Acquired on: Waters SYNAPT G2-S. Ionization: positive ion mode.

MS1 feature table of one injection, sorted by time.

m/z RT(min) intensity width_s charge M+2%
675.516 10.08 4.8e2 9 - -
701.521 10.08 3.7e2 15 - -
814.643 10.08 3.5e2 17 - -
621.370 10.10 1.1e3 9 1 -
311.295 10.10 7.1e2 5 - -
843.694 10.10 7.0e2 21 - -
820.616 10.11 3.6e2 20 - -
829.676 10.13 4.8e2 7 - -
775.616 10.13 4.3e2 25 - -
443.254 10.13 4.2e2 15 - -
379.194 10.13 4.1e2 23 - -
215.127 10.13 3.6e2 23 - -
514.534 10.15 1.0e3 6 - -
489.284 10.15 8.2e2 9 - -
816.649 10.15 3.8e2 21 - -
577.443 10.17 1.7e3 3 2 -
870.739 10.17 4.3e2 37 - -
727.541 10.17 4.1e2 23 - -
815.711 10.17 3.8e2 11 - -
898.769 10.17 3.7e2 6 - -
793.600 10.18 5.8e2 13 - -
338.341 10.20 3.4e3 5 1 -
568.931 10.20 6.7e2 6 2 -
832.684 10.20 5.5e2 17 - -
187.144 10.20 4.1e2 80 - -
776.628 10.20 3.6e2 7 - -
577.445 10.22 2.9e3 5 2 -
511.354 10.22 2.5e3 7 1 11
689.489 10.22 6.7e2 17 - -
490.425 10.22 5.6e2 8 - -
473.399 10.25 2.9e3 7 1 -
747.533 10.25 2.1e3 7 - -
770.554 10.25 7.3e2 7 - -
803.645 10.25 7.2e2 8 - -
768.705 10.25 5.5e2 13 - -
614.483 10.25 5.0e2 9 - -
661.537 10.25 4.6e2 17 - -
313.185 10.25 4.5e2 59 - -
583.408 10.25 4.2e2 24 1 -
783.726 10.25 4.2e2 8 - -
827.714 10.25 4.0e2 13 - -
842.708 10.25 3.7e2 22 - -
725.519 10.26 2.5e3 3 1 -
393.240 10.26 5.7e2 7 - -
663.455 10.26 3.6e2 25 - -
703.506 10.28 3.7e3 3 2 -
489.209 10.28 8.4e2 16 - -
685.465 10.28 6.2e2 4 - -
745.537 10.28 4.4e2 38 1 -
635.391 10.28 4.2e2 5 - -
672.508 10.28 3.9e2 9 - -
792.676 10.28 3.7e2 12 - -
175.133 10.28 3.6e2 31 - -
681.493 10.30 5.8e3 4 2 -
815.646 10.30 5.4e2 21 - -
781.580 10.31 5.7e2 10 - -
715.480 10.31 3.7e2 12 - -
855.674 10.31 3.5e2 11 - -
659.480 10.33 6.0e3 4 2 -
726.536 10.33 7.2e2 40 - -
789.620 10.33 4.2e2 10 - -
637.466 10.35 6.9e3 4 2 -
436.318 10.35 1.1e3 3 - -
421.352 10.35 4.9e2 12 - -
703.556 10.35 3.5e2 8 - -
459.271 10.37 1.4e3 14 1 -
859.605 10.37 1.4e3 14 - -
578.659 10.37 8.8e2 19 - -
533.309 10.37 7.0e2 58 - -
523.336 10.37 5.8e2 8 - -
814.593 10.37 5.8e2 23 - -
841.674 10.37 5.5e2 6 - -
875.577 10.37 5.0e2 14 - -
507.365 10.37 4.8e2 9 - -
905.679 10.38 5.1e2 5 - -
657.485 10.38 3.8e2 17 1 -
571.428 10.40 7.8e3 4 2 -
563.417 10.40 9.3e2 4 - -
808.740 10.40 5.1e2 4 - -
541.404 10.42 1.1e3 3 - -
489.289 10.42 7.6e2 18 - -
860.607 10.42 7.1e2 15 - -
792.667 10.42 5.1e2 15 - -
717.506 10.42 4.4e2 62 - -
579.663 10.42 4.2e2 21 - -
848.776 10.42 3.5e2 5 - -
549.414 10.43 7.7e3 4 2 -
684.202 10.43 3.1e3 12 1 53
606.466 10.43 2.6e3 9 2 -
1046.755 10.43 6.6e2 8 1 -
598.453 10.43 5.1e2 8 - -
482.405 10.43 4.3e2 25 - -
867.689 10.43 4.1e2 13 - -
789.598 10.43 3.6e2 21 - -
527.401 10.45 5.4e3 4 2 -
518.889 10.45 2.4e3 4 2 -
466.534 10.45 1.1e3 4 1 -
813.602 10.45 5.9e2 15 - -
621.360 10.45 5.6e2 31 - -
702.529 10.45 3.5e2 12 - -
505.388 10.47 4.2e3 5 - -
496.876 10.47 2.5e3 4 - -
860.613 10.47 8.1e2 14 - -
700.520 10.47 4.2e2 23 - -
870.701 10.47 4.1e2 47 - -
1003.722 10.47 3.7e2 8 - -
891.676 10.47 3.6e2 7 - -
442.300 10.49 2.8e3 15 1 -
483.373 10.49 1.5e3 6 - -
1002.731 10.49 1.3e3 8 1 -
949.725 10.49 1.1e3 4 - -
419.316 10.49 9.4e2 7 - -
700.574 10.49 3.7e2 13 1 -
458.274 10.51 3.2e3 15 - -
958.705 10.51 3.1e3 9 1 18
904.692 10.51 2.9e3 4 1 23
808.736 10.51 6.6e2 14 - -
896.720 10.51 4.8e2 12 - -
827.646 10.51 4.8e2 14 - -
759.213 10.51 4.7e2 12 - -
828.705 10.51 4.2e2 17 - -
719.511 10.51 4.2e2 9 - -
275.164 10.51 4.1e2 18 - -
814.640 10.51 3.9e2 11 - -
788.594 10.51 3.8e2 10 - -
906.259 10.51 3.8e2 61 - -
665.387 10.51 3.7e2 38 - -
686.556 10.51 3.7e2 11 - -
858.707 10.51 3.5e2 9 - -
898.775 10.53 5.8e2 10 - -
839.287 10.53 3.9e2 15 - -
195.123 10.53 3.8e2 66 - -
607.435 10.53 3.7e2 4 - -
860.666 10.55 3.2e3 4 1 -
447.404 10.55 1.1e3 6 - -
733.512 10.55 5.3e2 25 - -
556.442 10.55 4.9e2 25 - -
443.303 10.55 4.7e2 24 - -
700.566 10.55 4.4e2 25 - -
742.619 10.55 4.3e2 18 - -
312.362 10.55 3.7e2 31 - -
914.678 10.57 4.8e3 9 1 17
816.640 10.57 3.5e3 5 - -
775.623 10.57 4.6e2 11 - -
668.616 10.57 4.3e2 34 - -
792.676 10.57 4.1e2 8 - -
772.614 10.58 2.4e3 4 1 11
935.600 10.58 6.9e2 6 1 -
810.600 10.58 4.2e2 8 - -
952.729 10.58 4.0e2 11 - -
935.612 10.60 5.1e2 7 - -
787.589 10.60 4.4e2 15 - -
921.732 10.60 4.3e2 38 - -
696.573 10.60 4.2e2 15 - -
173.079 10.60 3.7e2 11 - -
777.538 10.60 3.5e2 16 - -
870.651 10.62 7.3e3 10 1 16
728.591 10.62 2.9e3 4 1 -
612.555 10.62 1.8e3 6 1 -
684.204 10.62 8.7e2 8 - -
434.360 10.62 5.8e2 5 - -
818.674 10.62 5.4e2 16 - -
685.196 10.62 4.5e2 7 - -
687.515 10.62 4.0e2 9 - -
815.586 10.62 3.5e2 9 - -
684.562 10.63 2.1e3 3 1 -
891.584 10.63 8.9e2 8 1 -
841.665 10.63 6.8e2 7 - -
703.544 10.63 6.5e2 28 - -
919.702 10.63 5.4e2 15 - -
964.764 10.63 5.3e2 25 - -
489.282 10.63 5.3e2 6 - -
703.490 10.63 3.7e2 17 - -
689.485 10.65 7.8e2 46 - -
891.578 10.65 7.5e2 7 1 -
761.604 10.65 7.2e2 7 - -
831.584 10.65 5.5e2 7 1 -
799.678 10.65 3.9e2 95 - -
640.535 10.67 1.6e3 3 - -
847.554 10.67 1.6e3 9 1 19
658.511 10.67 4.0e2 12 - -
550.421 10.67 3.9e2 6 - -
133.063 10.67 3.5e2 72 - -
759.222 10.69 9.8e2 16 - -
848.770 10.69 7.5e2 18 1 -
758.210 10.69 6.7e2 7 - -
610.184 10.70 4.9e3 8 1 45
776.549 10.70 5.0e2 23 - -
351.141 10.70 4.2e2 15 - -
898.788 10.70 4.1e2 9 1 -
734.542 10.70 3.6e2 28 - -
635.487 10.72 2.8e3 9 2 -
447.404 10.72 1.3e3 4 - -
758.222 10.72 1.2e3 19 - -
508.457 10.72 8.9e2 4 - -
792.595 10.72 7.7e2 10 - -
565.565 10.72 5.9e2 13 1 -
864.590 10.72 4.2e2 10 - -
795.725 10.72 4.2e2 30 - -
792.707 10.72 4.1e2 49 - -
